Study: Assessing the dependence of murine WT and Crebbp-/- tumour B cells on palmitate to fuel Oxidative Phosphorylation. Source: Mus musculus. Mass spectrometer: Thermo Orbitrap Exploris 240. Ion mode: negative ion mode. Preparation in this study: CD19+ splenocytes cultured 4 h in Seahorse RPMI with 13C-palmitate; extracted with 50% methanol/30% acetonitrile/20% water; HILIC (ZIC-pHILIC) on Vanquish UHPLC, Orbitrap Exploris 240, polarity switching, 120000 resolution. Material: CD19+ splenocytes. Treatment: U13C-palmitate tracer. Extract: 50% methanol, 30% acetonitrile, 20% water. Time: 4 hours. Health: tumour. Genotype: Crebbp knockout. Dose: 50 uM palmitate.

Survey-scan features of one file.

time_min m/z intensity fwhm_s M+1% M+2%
14.62 294.911 4.3e4 25 - -
14.63 165.058 7.7e4 26 - -
14.65 194.952 8.9e4 77 - -
14.66 162.960 2.8e5 8 - -
14.66 444.199 4.9e4 27 - -
14.66 280.873 4.7e4 26 - -
14.68 411.958 3.9e4 24 - -
14.70 347.987 5.8e4 28 - -
14.75 196.936 5.2e4 25 - -
14.76 228.932 5.0e5 9 - -
14.76 180.958 1.1e5 52 - -
14.78 346.845 4.0e4 20 - -
14.81 94.993 3.1e5 25 - -
14.81 272.019 1.1e5 55 - -
14.81 300.917 5.3e4 10 - -
14.83 234.945 5.6e4 20 - -
14.84 312.011 2.3e5 22 7 -
14.84 222.915 1.8e5 55 - -
14.84 204.913 5.4e4 23 - -
14.84 413.959 3.6e4 18 - -
14.88 224.916 2.2e5 21 - -
14.88 262.907 1.8e5 21 - -
14.88 328.879 1.6e5 16 - -
14.88 244.906 8.5e4 15 - -
14.88 312.902 4.5e4 15 - -
14.89 377.983 1.7e5 16 - -
14.89 264.908 1.7e5 19 - -
14.89 330.880 1.4e5 10 - -
14.89 246.930 1.0e5 25 - -
14.89 352.894 7.6e4 15 - -
14.89 310.878 7.2e4 17 - -
14.89 418.866 6.5e4 10 - -
14.89 286.922 5.7e4 16 - -
14.89 258.909 4.4e4 8 - -
14.89 320.874 4.1e4 8 - -
14.89 283.906 3.7e4 11 - -
14.91 436.844 1.8e5 8 - -
14.91 370.872 1.7e5 10 - -
14.91 417.975 1.2e5 14 - -
14.91 394.851 1.0e5 13 - -
